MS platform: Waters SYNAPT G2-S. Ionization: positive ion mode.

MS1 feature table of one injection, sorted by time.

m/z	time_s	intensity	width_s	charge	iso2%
317.852	18	2.3e2	16	-	-
124.038	34	3.1e3	24	-	-
258.980	46	4.7e3	12	-	-
314.084	46	4.7e3	20	-	-
166.098	46	4.0e3	12	-	-
101.060	46	3.6e3	12	-	-
128.071	46	2.8e3	32	-	-
152.071	46	2.8e3	32	-	-
129.066	46	2.6e3	12	-	-
332.096	46	2.2e3	17	-	-
155.082	46	2.2e3	17	-	-
158.093	46	2.2e3	20	-	-
156.102	46	2.1e3	32	-	-
114.092	46	1.9e3	24	-	-
173.093	46	1.3e3	17	-	-
241.031	46	1.2e3	32	-	-
157.061	46	1.2e3	17	-	-
165.066	51	5.1e3	20	-	-
162.076	51	3.0e3	17	-	-
156.065	51	2.8e3	13	-	-
112.077	51	2.5e3	13	-	-
169.061	51	2.3e3	37	-	-
204.086	51	2.1e3	13	-	-
255.095	51	1.5e3	24	-	-
198.076	51	1.4e3	20	-	-
242.102	51	1.4e3	37	-	-
353.084	54	5.1e3	20	-	-
158.118	54	4.1e3	20	-	-
124.076	54	3.8e3	24	-	-
137.060	54	3.7e3	15	-	-
149.022	54	3.2e3	28	-	-
229.033	54	2.5e3	12	-	-
303.070	54	2.4e3	20	-	-
341.027	54	2.4e3	12	-	-
154.062	54	2.3e3	29	-	-
228.086	54	2.2e3	20	-	-
248.112	54	1.5e3	17	-	-
347.034	54	1.4e3	15	-	-
324.059	54	1.3e3	20	-	-
191.046	54	1.2e3	20	-	-
201.956	59	4.0e3	24	-	-
393.983	59	3.9e3	20	-	-
153.041	59	3.5e3	15	-	-
248.149	59	2.4e3	20	-	-
301.090	59	7.8e2	25	-	-
269.111	63	4.6e3	20	-	-
220.119	63	4.3e3	24	-	-
196.083	63	3.7e3	12	-	-
184.097	63	3.5e3	20	-	-
230.114	63	2.8e3	15	-	-
172.097	63	2.8e3	25	-	-
313.083	63	2.8e3	32	-	-
261.094	63	2.7e3	24	-	-
240.084	63	2.5e3	20	-	-
185.103	63	2.4e3	20	-	-
227.139	63	2.3e3	15	-	-
263.110	63	2.1e3	32	-	-
322.038	63	1.6e3	15	-	-
159.077	63	1.5e3	15	-	-
287.099	63	8.7e2	32	-	-
309.084	63	5.7e2	49	-	-
143.034	66	4.9e3	15	-	-
216.032	66	4.6e3	24	-	-
379.085	66	4.5e3	24	-	-
200.103	66	3.9e3	24	-	-
300.107	66	3.6e3	15	-	-
271.140	66	3.6e3	24	-	-
116.107	66	3.4e3	12	-	-
357.103	66	3.3e3	20	-	-
238.093	66	2.9e3	15	-	-
256.092	66	2.8e3	15	-	-
218.048	66	2.8e3	28	-	-
182.045	66	2.8e3	20	-	-
204.064	66	2.8e3	24	-	-
383.094	66	2.6e3	20	-	-
213.124	66	2.5e3	37	-	-
289.089	66	2.3e3	35	-	-
224.067	66	2.2e3	20	-	-
309.058	66	2.1e3	17	-	-
169.048	66	1.9e3	24	-	-
269.160	66	1.8e3	20	-	-
260.075	66	1.6e3	17	-	-
121.077	66	1.3e3	20	-	-
339.092	66	1.2e3	15	-	-
288.087	66	1.2e3	24	-	-
177.066	66	1.1e3	25	-	-
276.181	66	9.3e2	20	-	-
397.168	66	7.7e2	25	-	-
329.053	66	6.9e2	28	-	-
225.086	66	6.6e2	32	-	-
253.116	71	5.1e3	20	-	-
121.065	71	5.1e3	20	-	-
112.051	71	4.8e3	37	-	-
198.074	71	3.7e3	17	-	-
300.051	71	3.2e3	17	-	-
268.970	71	3.1e3	17	-	-
274.103	71	3.1e3	24	-	-
310.100	71	2.8e3	24	-	-
366.177	71	2.5e3	17	-	-
294.101	71	2.4e3	13	-	-
213.087	71	2.4e3	29	-	-
163.087	71	1.8e3	20	-	-
152.057	71	1.6e3	40	-	-
171.064	71	1.6e3	17	-	-
281.074	71	1.4e3	20	-	-
311.036	71	1.2e3	20	-	-
406.169	71	1.2e3	15	-	-
311.123	71	1.1e3	20	-	-
263.074	71	1.1e3	17	-	-
303.104	71	9.8e2	32	-	-
395.081	71	8.1e2	17	-	-
164.108	75	3.7e3	17	-	-
267.077	75	2.8e3	20	-	-
167.082	75	2.4e3	17	-	-
156.139	75	2.2e3	17	-	-
274.165	75	1.8e3	17	-	-
406.096	75	1.5e3	28	-	-
356.170	75	1.2e3	28	-	-
149.071	75	1.2e3	20	-	-
271.042	75	1.0e3	23	-	-
215.051	75	8.5e2	44	-	-
167.118	75	8.0e2	40	-	-
113.060	75	5.6e2	28	-	-
175.048	79	4.3e3	13	-	-
230.048	79	3.9e3	17	-	-
185.092	79	2.4e3	21	-	-
238.960	79	2.0e3	17	-	-
104.071	79	1.9e3	17	-	-
316.083	79	8.3e2	23	-	-
185.043	83	3.9e3	17	-	-
244.061	83	3.7e3	25	-	-
167.032	83	3.2e3	40	-	-
108.045	83	2.9e3	17	-	-
156.114	83	2.7e3	17	-	-
359.037	83	2.6e3	23	-	-
199.058	83	2.6e3	25	-	-
151.062	83	2.5e3	17	-	-
158.081	83	2.5e3	23	-	-
314.090	83	2.4e3	17	-	-
187.058	83	2.3e3	17	-	-
208.059	83	2.3e3	33	-	-
237.087	83	2.3e3	32	-	-
166.123	83	1.9e3	20	-	-
197.079	83	1.4e3	17	-	-
148.040	88	4.5e3	20	-	-
140.082	88	3.8e3	17	-	-
112.076	88	2.8e3	24	-	-
186.056	88	2.2e3	15	-	-
273.059	88	2.1e3	25	-	-
230.114	88	1.6e3	28	-	-
307.165	88	7.8e2	15	-	-
212.103	91	4.8e3	17	-	-
194.165	91	2.9e3	12	-	-
279.094	91	2.8e3	25	-	-
201.074	91	2.0e3	20	-	-
250.960	91	1.5e3	12	-	-
297.057	91	1.3e3	35	-	-
113.964	91	9.9e2	33	-	-
295.123	95	4.1e3	17	-	-
229.068	95	3.3e3	24	-	-
179.119	95	2.8e3	24	-	-
210.075	95	2.6e3	45	-	-
277.114	95	2.2e3	15	-	-
220.060	95	2.0e3	32	-	-
317.084	95	1.4e3	17	-	-
149.108	95	9.8e2	17	-	-
137.988	95	7.9e2	28	-	-
339.068	99	4.7e3	33	-	-
238.070	99	2.8e3	25	-	-
100.076	103	4.8e3	29	-	-
270.095	103	3.3e3	17	-	-
259.077	103	1.8e3	17	-	-
309.106	103	1.5e3	20	-	-
417.101	108	4.9e3	12	-	-
138.092	108	4.9e3	55	-	-
310.129	108	4.7e3	42	-	-
226.144	108	3.9e3	12	-	-
212.129	108	3.6e3	29	-	-
169.098	108	3.6e3	22	-	-
137.071	108	3.2e3	17	-	-
140.071	108	2.9e3	29	-	-
191.082	108	2.7e3	29	-	-
293.113	108	2.2e3	33	-	-
469.094	108	2.2e3	20	-	-
415.121	108	1.8e3	12	-	-
222.076	111	4.9e3	34	-	-
212.091	111	4.7e3	33	-	-
224.092	111	4.6e3	29	-	-
362.155	111	4.5e3	16	-	-
194.118	111	4.5e3	29	-	-
241.119	111	3.8e3	29	-	-
295.129	111	3.8e3	21	-	-
234.077	111	3.4e3	72	-	-
182.118	111	3.1e3	26	-	-
204.102	111	3.0e3	46	-	-
155.070	111	2.7e3	38	-	-
346.135	111	2.7e3	21	-	-
193.098	111	2.6e3	33	-	-
215.139	111	2.6e3	38	-	-
214.107	111	2.5e3	47	-	-
